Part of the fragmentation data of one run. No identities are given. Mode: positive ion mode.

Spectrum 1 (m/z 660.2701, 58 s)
246.1330, 9999 / 247.1369, 2702 / 264.1443, 1490 / 136.0625, 1269 / 339.1601, 1250 / 152.0562, 1077 / 97.0288, 1038 / 210.1168, 1009 / 510.2207, 952 / 378.1732, 875

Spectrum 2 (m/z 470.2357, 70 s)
455.2439, 9999 / 427.2472, 9784 / 226.1162, 7729 / 169.0986, 6972 / 155.0827, 6865 / 86.0607, 6269 / 244.1304, 6161 / 453.2660, 5727 / 152.0554, 5673 / 141.1041, 5566

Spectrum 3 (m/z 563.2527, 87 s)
280.1182, 9999 / 234.1116, 2264 / 120.0794, 1089 / 244.0980, 1068 / 281.1170, 983 / 412.1614, 961 / 262.1033, 951 / 152.0559, 908 / 252.1245, 769 / 318.1393, 726

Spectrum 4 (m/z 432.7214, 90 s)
280.1184, 9999 / 281.1214, 3542 / 234.1099, 3152 / 262.1078, 1839 / 143.1198, 1379 / 198.0904, 1379 / 88.0375, 998 / 86.0982, 959 / 263.1101, 939 / 235.1163, 871

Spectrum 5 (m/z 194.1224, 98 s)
135.0443, 9999 / 107.0479, 1802 / 86.0983, 1109 / 123.1005, 1109 / 154.9427, 1030 / 168.9253, 1010 / 194.1237, 970 / 118.9548, 950 / 105.0722, 911 / 136.0461, 871

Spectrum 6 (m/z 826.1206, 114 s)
622.0292, 9999 / 188.0705, 2724 / 623.0256, 1577 / 205.0958, 1444

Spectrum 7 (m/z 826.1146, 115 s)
622.0276, 9999 / 188.0713, 3523 / 205.0973, 1643 / 623.0312, 1482 / 189.0734, 622 / 280.1225, 428

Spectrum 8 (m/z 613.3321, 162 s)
120.0807, 9999 / 219.1507, 9755 / 217.1313, 7070 / 613.3405, 6220 / 247.1432, 5644 / 201.1221, 3752 / 169.1034, 3232 / 86.0977, 3152 / 224.1035, 3012 / 326.1665, 2766

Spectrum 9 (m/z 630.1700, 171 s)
303.0860, 9999 / 331.0994, 6293 / 476.1120, 1784 / 325.0691, 1651 / 304.0940, 1282 / 483.1079, 1149 / 85.0292, 981 / 477.1188, 716 / 503.0833, 646 / 332.1045, 618

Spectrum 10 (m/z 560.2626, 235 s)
560.2651, 9999 / 227.1404, 316 / 236.8579, 290 / 120.0826, 280 / 289.0589, 264 / 334.9051, 253 / 350.8715, 253 / 452.9744, 253 / 492.8143, 253 / 456.8144, 243

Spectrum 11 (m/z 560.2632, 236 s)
560.2636, 9999 / 506.2294, 433 / 558.2489, 321 / 298.8966, 306 / 557.2458, 301 / 418.1695, 292 / 415.2676, 238 / 467.2568, 228 / 497.3206, 219 / 370.9685, 214

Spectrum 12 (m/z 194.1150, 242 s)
135.0441, 9999 / 107.0484, 3491 / 136.0422, 1482 / 94.0683, 741 / 119.0325, 714 / 98.9899, 582 / 105.0672, 516 / 154.0761, 503 / 91.0533, 463 / 79.0560, 436

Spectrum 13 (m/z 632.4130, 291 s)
355.2620, 9999 / 431.2771, 2585 / 465.2529, 2147 / 373.2737, 2136 / 356.2664, 1835 / 447.2423, 1778 / 483.2581, 819 / 466.2542, 651 / 374.2783, 525 / 245.1537, 431

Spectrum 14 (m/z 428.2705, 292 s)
355.2628, 9999 / 356.2670, 2617 / 411.2177, 650 / 373.2750, 464 / 227.1804, 424 / 357.2657, 403 / 245.1518, 400

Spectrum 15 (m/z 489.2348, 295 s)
465.2503, 9999 / 453.2542, 6201 / 431.2752, 6054 / 447.2436, 5146 / 432.2798, 4028 / 80.9476, 3164 / 254.2022, 2489 / 483.2671, 2427 / 411.2240, 2257 / 448.2483, 2109

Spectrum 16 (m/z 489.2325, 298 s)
465.2599, 9999 / 431.2787, 4482 / 447.2412, 4170 / 453.2672, 3444 / 90.9768, 2512 / 80.9465, 2331 / 483.2732, 1658 / 278.8915, 1321 / 449.2875, 1269 / 316.0594, 1243

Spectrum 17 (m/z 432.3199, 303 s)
339.2830, 9999 / 416.3105, 8795 / 329.2861, 8278 / 84.0781, 7931 / 196.1247, 7931 / 287.8594, 7931 / 184.8820, 7584 / 188.9145, 7584 / 242.8703, 7584 / 258.9153, 7584

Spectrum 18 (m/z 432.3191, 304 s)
90.9775, 9999 / 339.2597, 6907 / 226.9496, 6727 / 305.1209, 4910 / 107.0911, 4726 / 97.1035, 4362 / 336.9084, 4362 / 135.1151, 4272 / 197.0772, 4272 / 171.1197, 3909

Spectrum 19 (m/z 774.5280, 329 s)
437.1921, 9999 / 438.1938, 2394 / 439.1995, 1183 / 226.9498, 748 / 212.1063, 487 / 498.8473, 461 / 221.1554, 409

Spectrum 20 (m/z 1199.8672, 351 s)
415.2818, 9999 / 807.5743, 2746 / 416.2851, 2561 / 433.2920, 1514 / 808.5774, 1418

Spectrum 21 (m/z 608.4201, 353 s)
357.2777, 9999 / 449.2562, 3054 / 358.2827, 2805 / 467.2730, 1749 / 431.2480, 1448 / 450.2616, 752 / 394.2623, 737 / 339.2704, 699 / 321.2597, 460 / 275.2011, 450

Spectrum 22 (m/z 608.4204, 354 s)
357.2787, 9999 / 358.2820, 2815 / 449.2566, 2793 / 431.2474, 1664 / 339.2661, 990 / 412.2721, 713 / 432.2478, 652 / 467.2613, 567 / 221.1518, 423 / 413.2469, 420

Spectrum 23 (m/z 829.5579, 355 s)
437.2633, 9999 / 437.1934, 3381 / 438.2665, 2541 / 415.2813, 1242 / 438.1989, 1052 / 829.5653, 554 / 455.2744, 464

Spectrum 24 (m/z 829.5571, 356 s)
437.2650, 9999 / 437.1917, 3127 / 438.2690, 2993 / 415.2789, 1069 / 438.1964, 1024

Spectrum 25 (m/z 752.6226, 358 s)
415.2836, 9999 / 360.3234, 3715 / 433.2963, 3230 / 416.2876, 1858 / 361.3237, 1765 / 417.2859, 1695 / 434.2901, 743 / 437.2589, 709 / 133.1039, 697 / 494.7498, 651

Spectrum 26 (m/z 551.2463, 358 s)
437.2647, 9999 / 438.2659, 2347 / 505.2502, 2114 / 158.9666, 759 / 507.2619, 734 / 357.2805, 682

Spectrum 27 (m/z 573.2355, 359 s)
437.2645, 9999 / 438.2675, 3171 / 439.2684, 1905 / 180.0656, 960 / 505.2637, 945 / 140.1009, 778 / 245.0672, 747 / 524.4554, 701 / 366.8816, 610 / 509.2181, 610

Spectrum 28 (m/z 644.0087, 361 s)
437.2635, 9999 / 505.2505, 3437 / 128.9553, 2605 / 438.2730, 1927 / 573.2407, 1875 / 506.2622, 1615 / 147.1204, 1562 / 158.9725, 1537 / 242.9674, 1510 / 579.1795, 1354

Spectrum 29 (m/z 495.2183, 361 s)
437.2643, 9999 / 438.2705, 2512 / 414.2465, 1878 / 322.2522, 1296 / 222.9376, 1164 / 357.2852, 1164 / 104.0470, 1138 / 131.0787, 1111 / 255.1641, 1111 / 314.2447, 1058

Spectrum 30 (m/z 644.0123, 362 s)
437.2661, 9999 / 505.2486, 3527 / 438.2640, 2398 / 90.9764, 2076 / 128.9528, 1311 / 605.0286, 1230 / 573.2300, 1048 / 234.9167, 988 / 150.1338, 968 / 415.2670, 968

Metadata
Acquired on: maXis
This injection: medium: fecal culture medium with bile salts; strain: Propionibacterium acnes HL063PA2; run type: medium control; time: 72 h anaerobic incubation; method: polar C18 reverse phase, positive ESI, maXis Q-ToF; extract: methanol
Project: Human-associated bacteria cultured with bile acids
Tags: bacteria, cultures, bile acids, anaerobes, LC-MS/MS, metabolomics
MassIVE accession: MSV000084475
